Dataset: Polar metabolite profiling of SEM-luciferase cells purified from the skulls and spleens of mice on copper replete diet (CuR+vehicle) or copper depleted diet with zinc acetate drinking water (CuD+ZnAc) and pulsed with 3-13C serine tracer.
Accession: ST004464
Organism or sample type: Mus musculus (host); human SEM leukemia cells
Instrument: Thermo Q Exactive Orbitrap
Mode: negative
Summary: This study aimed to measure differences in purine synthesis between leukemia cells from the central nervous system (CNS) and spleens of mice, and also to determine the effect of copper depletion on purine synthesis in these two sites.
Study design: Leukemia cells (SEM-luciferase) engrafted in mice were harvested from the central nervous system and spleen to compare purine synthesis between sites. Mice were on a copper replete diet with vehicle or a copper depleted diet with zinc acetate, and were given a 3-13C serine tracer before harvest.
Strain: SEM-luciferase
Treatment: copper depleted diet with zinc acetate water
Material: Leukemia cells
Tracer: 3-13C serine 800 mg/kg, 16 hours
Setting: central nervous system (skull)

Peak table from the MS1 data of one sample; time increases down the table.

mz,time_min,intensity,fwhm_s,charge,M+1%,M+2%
863.571,1.70,8.1e5,14,1,55,-
838.567,1.70,6.9e5,20,-,-,-
768.555,1.70,5.9e5,24,-,-,-
393.770,1.70,5.8e5,23,2,69,-
907.538,1.70,4.3e5,7,1,51,-
626.274,1.70,4.2e5,14,-,-,-
776.560,1.70,4.1e5,7,-,-,-
913.586,1.70,4.1e5,9,1,50,-
332.175,1.70,4.0e5,9,-,-,-
367.360,1.70,3.8e5,5,-,-,-
534.303,1.70,3.7e5,9,-,-,-
325.168,1.70,3.6e5,10,-,-,-
859.539,1.70,3.3e5,8,1,47,-
474.364,1.70,3.2e5,8,-,-,-
352.323,1.70,2.9e5,72,-,-,-
353.201,1.70,2.9e5,6,-,-,-
716.527,1.70,2.7e5,9,-,-,-
645.171,1.70,2.6e5,3,-,-,-
153.020,1.70,1.9e5,45,-,-,-
779.584,1.70,1.7e5,5,-,-,-
766.545,1.72,2.2e6,43,-,-,-
654.305,1.72,1.8e6,9,1,35,-
861.556,1.72,1.1e6,17,1,57,-
484.307,1.72,9.0e5,13,1,39,-
909.553,1.72,4.0e5,7,-,-,-
213.982,1.72,3.8e5,101,-,-,-
775.555,1.72,3.4e5,13,-,-,-
338.315,1.72,3.2e5,6,-,-,-
173.009,1.72,2.4e5,104,-,-,-
87.619,1.72,1.6e5,7,-,-,-
465.306,1.74,7.9e5,15,-,-,-
229.017,1.74,7.3e5,21,-,-,-
743.546,1.74,6.2e5,29,-,-,-
752.561,1.74,5.2e5,15,-,-,-
328.287,1.74,4.9e5,11,-,-,-
857.525,1.74,4.6e5,16,1,70,-
837.554,1.74,3.2e5,9,-,-,-
281.249,1.76,1.8e6,25,-,-,-
447.135,1.76,1.6e6,17,-,-,-
268.983,1.76,1.4e6,9,-,-,-
365.989,1.76,1.1e6,30,-,-,-
764.529,1.76,8.5e5,29,1,48,-
473.284,1.76,7.6e5,28,-,-,-
284.260,1.76,7.6e5,20,-,-,-
456.965,1.76,6.7e5,9,-,-,-
422.763,1.76,5.8e5,21,-,-,-
318.981,1.76,5.5e5,7,-,-,-
307.082,1.76,4.3e5,16,-,-,-
114.936,1.76,4.0e5,13,-,-,-
522.923,1.76,3.6e5,5,-,-,-
153.990,1.76,3.5e5,23,-,-,-
337.185,1.76,3.5e5,8,-,-,-
101.036,1.76,3.3e5,33,-,-,-
761.523,1.76,3.1e5,10,-,-,-
820.576,1.78,2.6e6,37,1,45,-
335.010,1.78,2.1e6,25,-,-,-
846.594,1.78,2.0e6,33,1,44,-
265.148,1.78,1.8e6,25,-,-,-
224.003,1.78,1.3e6,22,-,-,-
870.592,1.78,9.8e5,59,-,-,-
382.998,1.78,9.3e5,17,-,-,-
309.281,1.78,9.1e5,16,-,-,-
851.005,1.78,8.1e5,9,-,-,-
94.114,1.78,8.0e5,17,-,-,-
369.981,1.78,7.0e5,8,-,-,-
749.194,1.78,5.7e5,26,-,-,-
285.087,1.78,5.1e5,13,-,-,-
522.953,1.78,4.9e5,28,-,-,-
94.113,1.78,4.8e5,20,-,-,-
221.155,1.78,4.7e5,45,-,-,-
327.191,1.78,4.6e5,15,-,-,-
866.561,1.78,4.6e5,16,-,-,-
308.991,1.78,3.9e5,26,-,-,-
615.173,1.78,3.9e5,10,-,-,-
878.977,1.78,3.9e5,16,-,-,-
317.144,1.78,3.7e5,7,-,-,-
214.001,1.78,3.6e5,25,-,-,-
726.548,1.78,3.1e5,8,-,-,-
98.398,1.78,2.9e5,15,-,-,-
157.087,1.78,2.3e5,59,-,-,-
423.027,1.80,2.8e6,22,-,-,-
379.033,1.80,2.4e6,22,-,-,-
423.021,1.80,2.1e6,14,-,-,-
482.255,1.80,1.4e6,21,1,33,-
844.577,1.80,1.3e6,22,1,44,-
848.607,1.80,1.2e6,37,-,-,-
842.562,1.80,1.1e6,23,-,-,-
818.560,1.80,1.0e6,31,-,-,-
751.553,1.80,8.7e5,37,-,-,-
179.018,1.80,7.9e5,17,-,-,-
337.013,1.80,7.7e5,29,-,-,-
748.531,1.80,6.8e5,13,-,-,-
226.029,1.80,6.4e5,5,-,-,-
290.991,1.80,6.0e5,11,-,-,-
423.236,1.80,6.0e5,22,-,-,-
312.291,1.80,5.7e5,22,-,-,-
839.570,1.80,5.7e5,17,-,-,-
738.512,1.80,5.7e5,13,-,-,-
379.207,1.80,5.0e5,11,-,-,-
351.005,1.80,4.3e5,21,-,-,-
794.559,1.80,4.3e5,13,-,-,-
108.004,1.80,3.7e5,21,-,-,-
312.974,1.80,3.6e5,8,-,-,-
161.009,1.80,3.3e5,116,-,-,-
673.485,1.80,3.1e5,12,-,-,-
251.096,1.82,2.8e6,13,-,-,-
420.034,1.82,2.0e6,23,-,-,-
798.254,1.82,9.1e5,16,-,-,-
279.161,1.82,8.2e5,11,-,-,-
486.996,1.82,8.2e5,15,-,-,-
868.577,1.82,7.4e5,14,-,-,-
94.753,1.82,6.5e5,23,-,-,-
279.234,1.82,6.3e5,18,-,-,-
815.032,1.82,5.5e5,13,-,-,-
225.011,1.82,5.2e5,17,-,-,-
341.061,1.82,5.1e5,18,-,-,-
421.228,1.82,4.6e5,14,-,-,-
508.975,1.82,3.9e5,8,-,-,-
299.260,1.82,3.9e5,28,-,-,-
230.995,1.82,3.6e5,18,-,-,-
94.226,1.82,3.1e5,10,-,-,-
94.225,1.82,2.5e5,7,-,-,-
181.992,1.84,3.1e6,5,-,-,-
275.980,1.84,2.9e6,20,-,-,-
248.080,1.84,2.6e6,18,-,-,-
276.988,1.84,2.6e6,20,-,-,-
393.023,1.84,2.5e6,16,1,25,-
132.057,1.84,2.4e6,7,-,-,-
391.025,1.84,2.1e6,22,1,20,-
538.155,1.84,1.9e6,22,1,34,-
138.002,1.84,1.6e6,5,-,-,-
171.068,1.84,1.6e6,8,-,-,-
416.948,1.84,1.5e6,24,-,-,-
277.181,1.84,1.3e6,29,-,-,-
163.063,1.84,1.3e6,6,-,-,-
212.003,1.84,1.3e6,20,-,-,-
269.213,1.84,1.3e6,33,-,-,-
366.982,1.84,1.1e6,16,-,-,-
145.052,1.84,9.9e5,6,-,-,-
388.062,1.84,9.3e5,14,-,-,-
297.244,1.84,9.1e5,13,-,-,-
269.249,1.84,8.9e5,23,-,-,-
210.041,1.84,8.7e5,32,-,-,-
105.751,1.84,8.2e5,23,-,-,-
241.218,1.84,8.0e5,30,-,-,-
744.558,1.84,7.2e5,17,-,-,-
209.155,1.84,6.5e5,6,-,-,-
305.019,1.84,6.3e5,16,-,-,-
193.160,1.84,5.9e5,9,-,-,-
236.106,1.84,5.7e5,28,-,-,-
139.976,1.84,4.2e5,98,-,-,-
209.086,1.84,2.9e5,8,-,-,-
482.757,1.85,8.8e5,21,2,51,-
168.966,1.85,7.8e5,22,-,-,-
792.545,1.85,7.0e5,22,1,50,-
241.181,1.85,7.0e5,8,-,-,-
227.166,1.85,6.4e5,23,-,-,-
426.988,1.85,6.4e5,25,-,-,-
507.983,1.85,6.3e5,22,-,-,-
269.140,1.85,5.8e5,24,-,-,-
295.156,1.85,4.8e5,15,-,-,-
200.174,1.85,3.1e5,8,-,-,-
850.007,1.87,1.8e6,17,-,-,-
763.567,1.87,1.2e6,18,1,46,-
456.941,1.87,1.0e6,25,-,-,-
80.012,1.87,9.0e5,145,-,-,-
394.007,1.87,8.4e5,14,-,-,-
819.562,1.87,7.0e5,20,-,-,-
410.979,1.87,7.0e5,20,-,-,-
871.595,1.87,6.5e5,41,-,-,-
266.033,1.87,6.2e5,17,-,-,-
843.565,1.87,6.0e5,32,-,-,-
334.002,1.87,6.0e5,22,-,-,-
740.527,1.87,4.9e5,31,-,-,-
283.192,1.87,4.9e5,30,-,-,-
215.166,1.87,4.6e5,17,-,-,-
799.257,1.87,4.0e5,13,-,-,-
275.014,1.87,4.0e5,24,-,-,-
316.011,1.87,3.6e5,20,-,-,-
195.139,1.87,3.5e5,26,-,-,-
111.020,1.87,2.5e5,10,-,-,-
309.208,1.87,2.4e5,6,-,-,-
378.982,1.89,2.7e6,23,-,-,-
180.013,1.89,2.0e6,22,-,-,-
260.993,1.89,1.5e6,26,-,-,-
767.549,1.89,1.2e6,46,-,-,-
378.975,1.89,9.8e5,25,-,-,-
257.990,1.89,8.0e5,17,-,-,-
241.073,1.89,5.5e5,24,-,-,-
255.197,1.89,4.4e5,24,-,-,-
183.139,1.89,3.9e5,21,-,-,-
282.253,1.89,3.9e5,17,-,-,-
717.184,1.89,3.2e5,9,-,-,-
263.166,1.89,2.4e5,9,-,-,-
199.171,1.91,1.9e6,26,-,-,-
742.544,1.91,1.1e6,56,-,-,-
251.483,1.91,8.6e5,13,-,-,-
154.000,1.91,8.4e5,9,-,-,-
248.582,1.91,7.5e5,20,-,-,-
249.150,1.91,7.3e5,20,-,-,-
